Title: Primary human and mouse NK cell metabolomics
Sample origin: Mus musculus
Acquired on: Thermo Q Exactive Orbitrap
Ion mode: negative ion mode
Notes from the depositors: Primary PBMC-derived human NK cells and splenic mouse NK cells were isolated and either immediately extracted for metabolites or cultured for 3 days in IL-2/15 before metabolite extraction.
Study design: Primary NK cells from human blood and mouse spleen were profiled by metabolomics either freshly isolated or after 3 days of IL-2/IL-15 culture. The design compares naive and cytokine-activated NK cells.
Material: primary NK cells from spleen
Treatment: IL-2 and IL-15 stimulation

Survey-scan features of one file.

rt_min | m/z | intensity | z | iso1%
6.38 | 127.075 | 1.9e4 | - | -
6.38 | 99.032 | 1.7e4 | - | -
6.38 | 154.050 | 1.5e4 | - | -
6.38 | 378.045 | 1.4e4 | - | -
6.38 | 172.069 | 1.3e4 | - | -
6.38 | 312.145 | 1.1e4 | - | -
6.42 | 173.056 | 3.5e4 | - | -
6.42 | 126.904 | 3.3e4 | - | -
6.42 | 183.032 | 3.0e4 | - | -
6.42 | 228.951 | 2.7e4 | - | -
6.42 | 287.114 | 1.8e4 | - | -
6.42 | 264.117 | 1.6e4 | - | -
6.42 | 261.114 | 1.1e4 | - | -
6.42 | 277.093 | 1.1e4 | - | -
6.42 | 310.902 | 1.1e4 | - | -
6.42 | 387.203 | 1.0e4 | - | -
6.42 | 234.158 | 9.6e3 | - | -
6.42 | 162.947 | 7.7e3 | - | -
6.46 | 99.002 | 4.8e4 | - | -
6.46 | 166.046 | 3.4e4 | - | -
6.46 | 184.952 | 3.1e4 | - | -
6.46 | 167.053 | 2.9e4 | - | -
6.46 | 94.976 | 2.7e4 | - | -
6.46 | 684.048 | 2.1e4 | - | -
6.46 | 182.949 | 1.8e4 | - | -
6.46 | 74.993 | 1.4e4 | - | -
6.46 | 394.019 | 1.4e4 | - | -
6.46 | 250.101 | 1.1e4 | - | -
6.50 | 247.119 | 4.0e4 | - | -
6.50 | 166.048 | 2.6e4 | - | -
6.50 | 283.119 | 1.2e4 | - | -
6.50 | 271.082 | 1.1e4 | - | -
6.50 | 115.003 | 1.0e4 | - | -
6.50 | 190.080 | 7.7e3 | - | -
6.54 | 137.026 | 1.8e4 | - | -
6.54 | 253.217 | 9.7e3 | - | -
6.58 | 94.983 | 2.3e4 | - | -
6.58 | 257.239 | 1.3e4 | - | -
6.58 | 315.181 | 1.0e4 | - | -
6.58 | 116.079 | 8.8e3 | - | -
6.62 | 151.060 | 2.8e4 | - | -
6.62 | 213.113 | 1.4e4 | - | -
6.62 | 158.045 | 1.3e4 | - | -
6.62 | 303.108 | 1.0e4 | - | -
6.62 | 165.996 | 1.0e4 | - | -
6.65 | 215.056 | 3.6e4 | - | -
6.65 | 254.103 | 1.5e4 | - | -
6.65 | 312.993 | 1.5e4 | - | -
6.65 | 312.973 | 1.4e4 | - | -
6.65 | 560.015 | 1.3e4 | - | -
6.65 | 139.937 | 1.1e4 | - | -
6.65 | 95.024 | 1.1e4 | - | -
6.65 | 391.197 | 1.1e4 | - | -
6.65 | 293.124 | 9.6e3 | - | -
6.65 | 201.040 | 8.5e3 | - | -
6.69 | 556.996 | 1.1e4 | - | -
6.69 | 285.207 | 9.6e3 | - | -
6.69 | 343.176 | 7.9e3 | - | -
6.69 | 167.107 | 7.5e3 | - | -
6.73 | 99.001 | 2.0e4 | - | -
6.73 | 279.109 | 1.8e4 | - | -
6.73 | 241.181 | 1.2e4 | - | -
6.73 | 264.161 | 1.2e4 | - | -
6.73 | 285.098 | 1.0e4 | - | -
6.73 | 389.218 | 9.3e3 | - | -
6.77 | 305.124 | 1.9e4 | - | -
6.77 | 242.043 | 1.3e4 | - | -
6.77 | 260.122 | 1.1e4 | - | -
6.77 | 182.936 | 1.0e4 | - | -
6.77 | 342.134 | 9.2e3 | - | -
6.81 | 99.002 | 4.2e4 | - | -
6.81 | 245.103 | 3.1e4 | - | -
6.81 | 462.983 | 1.7e4 | - | -
6.81 | 318.164 | 9.4e3 | - | -
6.81 | 179.071 | 9.2e3 | - | -
6.81 | 169.053 | 8.5e3 | - | -
6.81 | 178.962 | 7.7e3 | - | -
6.84 | 98.978 | 1.7e4 | - | -
6.84 | 74.024 | 1.5e4 | - | -
6.84 | 199.019 | 1.3e4 | - | -
6.84 | 261.150 | 1.1e4 | - | -
6.84 | 185.111 | 9.9e3 | - | -
6.84 | 265.093 | 9.6e3 | - | -
6.84 | 283.119 | 9.1e3 | - | -
6.84 | 140.034 | 8.4e3 | - | -
6.88 | 153.065 | 2.9e4 | - | -
6.88 | 537.212 | 2.5e4 | - | -
6.88 | 268.071 | 1.7e4 | - | -
6.88 | 363.166 | 1.1e4 | - | -
6.88 | 269.139 | 9.9e3 | - | -
6.88 | 123.901 | 8.7e3 | - | -
6.88 | 181.061 | 8.3e3 | - | -
6.92 | 183.029 | 3.0e4 | - | -
6.92 | 276.932 | 2.7e4 | - | -
6.92 | 94.976 | 2.0e4 | - | -
6.92 | 134.972 | 1.3e4 | - | -
6.92 | 113.060 | 1.3e4 | - | -
6.92 | 184.097 | 1.1e4 | - | -
6.92 | 211.097 | 1.1e4 | - | -
6.92 | 253.144 | 1.1e4 | - | -
6.92 | 317.139 | 9.2e3 | - | -
6.96 | 182.974 | 4.7e4 | - | -
6.96 | 112.960 | 2.2e4 | - | -
6.96 | 298.913 | 1.3e4 | - | -
6.96 | 303.108 | 1.1e4 | - | -
6.96 | 101.064 | 9.5e3 | - | -
6.96 | 112.039 | 8.9e3 | - | -
7.00 | 184.952 | 3.1e4 | - | -
7.00 | 212.023 | 1.9e4 | - | -
7.00 | 271.097 | 1.8e4 | - | -
7.00 | 125.060 | 1.2e4 | - | -
7.00 | 319.176 | 1.1e4 | - | -
7.00 | 185.029 | 1.1e4 | - | -
7.00 | 246.981 | 1.1e4 | - | -
7.00 | 723.563 | 1.0e4 | - | -
7.00 | 93.000 | 9.4e3 | - | -
7.00 | 138.987 | 7.9e3 | - | -
7.04 | 99.002 | 4.4e4 | - | -
7.04 | 182.988 | 3.4e4 | - | -
7.04 | 94.976 | 2.1e4 | - | -
7.04 | 450.020 | 2.0e4 | - | -
7.04 | 574.524 | 1.9e4 | - | -
7.04 | 137.026 | 1.7e4 | - | -
7.04 | 245.067 | 1.1e4 | - | -
7.04 | 244.119 | 1.1e4 | - | -
7.04 | 200.056 | 8.6e3 | - | -
7.07 | 338.984 | 3.4e4 | - | -
7.07 | 179.056 | 3.2e4 | - | -
7.07 | 182.898 | 2.0e4 | - | -
7.07 | 165.011 | 1.8e4 | - | -
7.07 | 163.039 | 1.4e4 | - | -
7.07 | 166.957 | 1.4e4 | - | -
7.07 | 89.060 | 1.3e4 | - | -
7.11 | 183.032 | 2.6e4 | - | -
7.11 | 155.996 | 2.3e4 | - | -
7.11 | 259.082 | 2.1e4 | - | -
7.11 | 146.987 | 1.4e4 | - | -
7.11 | 242.052 | 1.2e4 | - | -
7.11 | 630.528 | 1.0e4 | - | -
7.11 | 556.996 | 1.0e4 | - | -
7.15 | 164.954 | 1.6e4 | - | -
7.15 | 133.086 | 1.4e4 | - | -
7.15 | 287.150 | 1.4e4 | - | -
7.15 | 220.147 | 1.2e4 | - | -
7.15 | 130.058 | 1.1e4 | - | -
7.19 | 174.954 | 3.4e4 | - | -
7.19 | 166.061 | 3.0e4 | - | -
7.19 | 110.071 | 1.7e4 | - | -
7.19 | 591.014 | 1.5e4 | - | -
7.19 | 182.931 | 1.4e4 | - | -
7.19 | 136.991 | 1.3e4 | - | -
7.19 | 334.992 | 1.3e4 | - | -
7.19 | 210.113 | 1.2e4 | - | -
7.19 | 155.946 | 1.2e4 | - | -
7.19 | 214.071 | 1.2e4 | - | -
7.19 | 317.124 | 1.1e4 | - | -
7.23 | 513.024 | 1.9e4 | - | -
7.23 | 225.113 | 1.3e4 | - | -
7.23 | 209.975 | 1.3e4 | - | -
7.23 | 190.080 | 9.3e3 | - | -
7.23 | 201.040 | 9.3e3 | - | -
7.26 | 76.969 | 4.6e4 | - | -
7.26 | 715.048 | 2.1e4 | - | -
7.26 | 99.044 | 1.6e4 | - | -
7.26 | 204.913 | 1.3e4 | - | -
7.26 | 182.087 | 1.2e4 | - | -
7.26 | 134.972 | 1.1e4 | - | -
7.26 | 318.164 | 1.0e4 | - | -
7.26 | 95.005 | 9.7e3 | - | -
7.26 | 180.102 | 7.9e3 | - | -
7.30 | 182.979 | 1.7e4 | - | -
7.30 | 88.003 | 1.4e4 | - | -
7.30 | 255.087 | 9.9e3 | - | -
7.30 | 414.875 | 9.7e3 | - | -
7.30 | 183.004 | 8.8e3 | - | -
7.30 | 102.019 | 8.6e3 | - | -
7.34 | 264.117 | 1.4e4 | - | -
7.34 | 168.066 | 1.2e4 | - | -
7.34 | 172.097 | 9.3e3 | - | -
7.38 | 128.071 | 1.7e4 | - | -
7.38 | 249.149 | 1.6e4 | - | -
7.38 | 331.140 | 1.5e4 | - | -
7.38 | 98.994 | 7.0e3 | - | -
7.42 | 279.108 | 1.9e4 | - | -
7.42 | 293.161 | 1.6e4 | - | -
7.42 | 185.111 | 1.3e4 | - | -
7.42 | 121.040 | 8.9e3 | - | -
7.46 | 129.018 | 4.6e4 | - | -
7.46 | 167.020 | 2.8e4 | - | -
7.46 | 182.977 | 2.1e4 | - | -
7.46 | 101.056 | 1.8e4 | - | -
7.46 | 239.092 | 1.3e4 | - | -
7.46 | 154.050 | 1.1e4 | - | -
7.50 | 808.118 | 2.3e4 | - | -
7.50 | 234.106 | 1.4e4 | - | -
7.50 | 203.128 | 1.4e4 | - | -
7.50 | 216.087 | 9.0e3 | - | -
7.50 | 197.957 | 9.0e3 | - | -
7.50 | 242.103 | 8.7e3 | - | -
7.50 | 101.032 | 8.2e3 | - | -
7.54 | 124.997 | 2.0e4 | - | -
7.54 | 242.220 | 1.5e4 | - | -
7.54 | 723.557 | 9.8e3 | - | -
7.57 | 184.952 | 2.9e4 | - | -
7.57 | 166.046 | 2.8e4 | - | -
7.57 | 403.555 | 2.2e4 | - | -
7.57 | 371.999 | 8.8e3 | - | -
7.57 | 100.039 | 7.5e3 | - | -
7.61 | 99.002 | 4.2e4 | - | -
7.61 | 292.016 | 3.1e4 | - | -
7.61 | 127.075 | 1.3e4 | - | -
7.61 | 146.053 | 1.2e4 | - | -
7.61 | 109.040 | 8.8e3 | - | -
7.65 | 165.040 | 2.6e4 | - | -
7.65 | 192.988 | 1.9e4 | - | -
7.65 | 99.032 | 1.7e4 | - | -
7.65 | 157.036 | 1.7e4 | - | -
7.65 | 340.078 | 1.3e4 | - | -
7.65 | 184.892 | 1.1e4 | - | -
7.65 | 260.129 | 1.0e4 | - | -
7.68 | 219.087 | 4.3e4 | - | -
7.68 | 402.078 | 2.4e4 | - | -
7.68 | 467.183 | 1.7e4 | - | -
7.68 | 182.977 | 1.6e4 | - | -
7.68 | 181.027 | 1.4e4 | - | -
7.68 | 316.117 | 1.4e4 | - | -
7.68 | 490.874 | 1.1e4 | - | -
7.72 | 152.995 | 2.0e4 | - | -
7.72 | 230.019 | 1.8e4 | - | -
7.72 | 183.066 | 1.7e4 | - | -
7.72 | 288.909 | 1.7e4 | - | -
7.72 | 317.112 | 1.6e4 | - | -
7.72 | 211.097 | 1.3e4 | - | -
7.72 | 264.160 | 1.2e4 | - | -
7.72 | 236.105 | 8.7e3 | - | -
7.76 | 362.990 | 2.6e4 | - | -
7.76 | 242.080 | 2.6e4 | - | -
7.76 | 183.029 | 2.3e4 | - | -
7.76 | 94.983 | 2.2e4 | - | -
7.76 | 220.178 | 1.8e4 | - | -
7.76 | 155.107 | 1.5e4 | - | -
7.76 | 184.097 | 1.4e4 | - | -
7.76 | 100.003 | 1.3e4 | - | -
7.76 | 211.108 | 1.2e4 | - | -
7.76 | 123.901 | 1.1e4 | - | -
7.76 | 297.243 | 1.1e4 | - | -
7.76 | 130.095 | 7.6e3 | - | -
7.80 | 292.073 | 3.6e4 | - | -
7.80 | 220.937 | 2.7e4 | - | -
7.80 | 423.157 | 2.1e4 | - | -
7.80 | 248.054 | 2.0e4 | - | -
7.80 | 172.830 | 1.9e4 | - | -
7.80 | 134.894 | 1.8e4 | - | -
7.80 | 167.053 | 1.8e4 | - | -
7.80 | 187.133 | 1.5e4 | - | -
7.80 | 163.039 | 9.2e3 | - | -
7.80 | 357.192 | 9.0e3 | - | -
7.84 | 218.940 | 4.7e4 | - | -
7.84 | 176.056 | 4.2e4 | - | -
7.84 | 286.912 | 4.2e4 | - | -
7.84 | 653.047 | 2.7e4 | - | -
7.84 | 209.934 | 2.1e4 | - | -
7.84 | 130.956 | 1.5e4 | - | -
7.84 | 147.011 | 1.1e4 | - | -
7.84 | 352.083 | 8.9e3 | - | -
7.84 | 270.101 | 8.3e3 | - | -
7.88 | 304.016 | 1.2e4 | - | -
7.88 | 255.196 | 1.2e4 | - | -
7.91 | 246.057 | 4.7e4 | - | -
7.91 | 170.833 | 3.2e4 | - | -
7.91 | 513.023 | 1.5e4 | - | -
7.91 | 166.048 | 1.5e4 | - | -
7.91 | 146.045 | 1.4e4 | - | -
7.91 | 196.065 | 1.1e4 | - | -
7.95 | 99.002 | 4.2e4 | - | -
7.95 | 115.003 | 3.7e4 | - | -
7.95 | 182.896 | 2.7e4 | - | -
7.95 | 112.039 | 1.3e4 | - | -
7.95 | 179.071 | 1.3e4 | - | -
7.95 | 205.053 | 1.2e4 | - | -
7.95 | 134.972 | 1.1e4 | - | -
7.95 | 331.000 | 1.1e4 | - | -
7.95 | 556.996 | 1.0e4 | - | -
7.99 | 105.055 | 3.3e4 | - | -
7.99 | 310.114 | 1.9e4 | - | -
7.99 | 261.150 | 1.3e4 | - | -
7.99 | 142.923 | 1.1e4 | - | -
7.99 | 614.035 | 1.1e4 | - | -
7.99 | 250.101 | 1.1e4 | - | -
7.99 | 258.921 | 8.3e3 | - | -
7.99 | 498.014 | 7.2e3 | - | -
8.03 | 174.954 | 3.6e4 | - | -
8.03 | 242.052 | 2.9e4 | - | -
8.03 | 113.023 | 2.7e4 | - | -
8.03 | 74.993 | 2.3e4 | - | -
8.03 | 336.898 | 2.1e4 | - | -
8.03 | 345.083 | 1.6e4 | - | -
8.03 | 313.931 | 1.6e4 | - | -
8.03 | 99.044 | 1.4e4 | - | -
8.03 | 103.064 | 1.4e4 | - | -
8.03 | 186.077 | 1.0e4 | - | -
8.03 | 242.103 | 9.3e3 | - | -
8.03 | 74.024 | 8.2e3 | - | -
8.03 | 345.155 | 7.6e3 | - | -
8.07 | 184.968 | 4.7e4 | - | -
8.07 | 96.984 | 2.5e4 | - | -
8.07 | 168.042 | 2.0e4 | - | -
8.07 | 543.523 | 1.8e4 | - | -
8.07 | 622.017 | 1.2e4 | - | -
8.07 | 344.150 | 1.0e4 | - | -
8.07 | 143.935 | 7.5e3 | - | -
8.11 | 319.027 | 4.8e4 | - | -
8.11 | 325.125 | 3.2e4 | - | -
8.11 | 323.135 | 2.7e4 | - | -
8.11 | 71.013 | 1.6e4 | - | -
8.14 | 304.071 | 4.0e4 | - | -
8.14 | 356.150 | 3.3e4 | - | -
8.14 | 182.894 | 2.4e4 | - | -
8.14 | 229.044 | 2.2e4 | - | -
8.14 | 186.965 | 1.3e4 | - | -
8.14 | 191.092 | 1.3e4 | - | -
8.14 | 99.043 | 1.2e4 | - | -
8.14 | 109.040 | 1.1e4 | - | -
8.14 | 253.144 | 1.1e4 | - | -
8.14 | 94.954 | 1.0e4 | - | -
8.14 | 197.957 | 8.6e3 | - | -
8.18 | 122.032 | 4.0e4 | - | -
8.18 | 247.082 | 2.6e4 | - | -
8.18 | 146.058 | 1.9e4 | - | -
8.18 | 91.077 | 1.7e4 | - | -
8.18 | 144.999 | 1.5e4 | - | -
8.18 | 183.004 | 1.5e4 | - | -
8.18 | 185.111 | 1.4e4 | - | -
8.18 | 292.148 | 1.4e4 | - | -
8.18 | 207.062 | 1.1e4 | - | -
8.18 | 391.198 | 9.9e3 | - | -
8.18 | 89.060 | 8.1e3 | - | -
8.18 | 101.032 | 8.0e3 | - | -
8.22 | 127.050 | 4.4e4 | - | -
8.22 | 108.011 | 2.7e4 | - | -
8.22 | 213.113 | 1.5e4 | - | -
8.22 | 164.961 | 9.9e3 | - | -
8.22 | 181.061 | 9.3e3 | - | -
8.26 | 653.551 | 1.6e4 | - | -
8.26 | 401.946 | 1.5e4 | - | -
8.26 | 305.161 | 1.3e4 | - | -
8.26 | 137.024 | 1.2e4 | - | -
8.26 | 273.000 | 9.9e3 | - | -
8.30 | 207.989 | 4.6e4 | - | -
8.30 | 499.051 | 4.2e4 | - | -
8.30 | 286.978 | 3.7e4 | - | -
8.30 | 605.021 | 3.3e4 | - | -
8.30 | 124.012 | 3.1e4 | - | -
8.30 | 165.026 | 3.0e4 | - | -
8.30 | 123.969 | 2.9e4 | - | -
8.30 | 124.000 | 2.6e4 | - | -
8.30 | 124.045 | 2.6e4 | - | -
8.30 | 460.109 | 2.6e4 | - | -
8.30 | 585.124 | 2.6e4 | - | -
8.30 | 521.033 | 2.2e4 | - | -
8.30 | 251.018 | 2.2e4 | - | -
8.30 | 329.124 | 2.1e4 | - | -
8.30 | 298.972 | 1.9e4 | - | -
8.30 | 614.035 | 1.8e4 | - | -
8.30 | 482.092 | 1.8e4 | - | -
8.30 | 227.019 | 1.7e4 | - | -
8.30 | 158.045 | 1.6e4 | - | -
8.30 | 277.093 | 1.3e4 | - | -
8.30 | 479.924 | 1.2e4 | - | -
8.30 | 241.144 | 1.0e4 | - | -
8.33 | 113.035 | 4.0e4 | - | -
8.33 | 125.004 | 2.8e4 | - | -
8.33 | 374.037 | 2.7e4 | - | -
8.33 | 94.976 | 2.3e4 | - | -
8.33 | 396.018 | 2.3e4 | - | -
8.33 | 116.071 | 2.1e4 | - | -
8.33 | 715.049 | 1.8e4 | - | -
8.33 | 265.093 | 1.5e4 | - | -
8.33 | 373.187 | 1.3e4 | - | -
8.33 | 418.000 | 1.2e4 | - | -
8.33 | 248.008 | 8.9e3 | - | -
8.37 | 540.053 | 2.2e4 | - | -
8.37 | 299.969 | 2.0e4 | - | -
8.37 | 241.108 | 1.9e4 | - | -
8.37 | 181.997 | 1.7e4 | - | -
8.37 | 149.986 | 1.7e4 | - | -
8.37 | 168.058 | 1.7e4 | - | -
8.37 | 233.066 | 1.6e4 | - | -
8.37 | 312.993 | 1.5e4 | - | -
8.37 | 183.066 | 1.1e4 | - | -
8.37 | 235.082 | 1.0e4 | - | -
8.37 | 359.207 | 8.4e3 | - | -
8.37 | 76.990 | 6.9e3 | - | -
8.40 | 341.109 | 4.2e4 | - | -
8.40 | 165.013 | 2.0e4 | - | -
8.40 | 223.963 | 1.6e4 | - | -
8.40 | 210.113 | 1.1e4 | - | -
8.40 | 313.129 | 1.1e4 | - | -
8.40 | 112.039 | 1.0e4 | - | -
8.44 | 481.020 | 3.2e4 | - | -
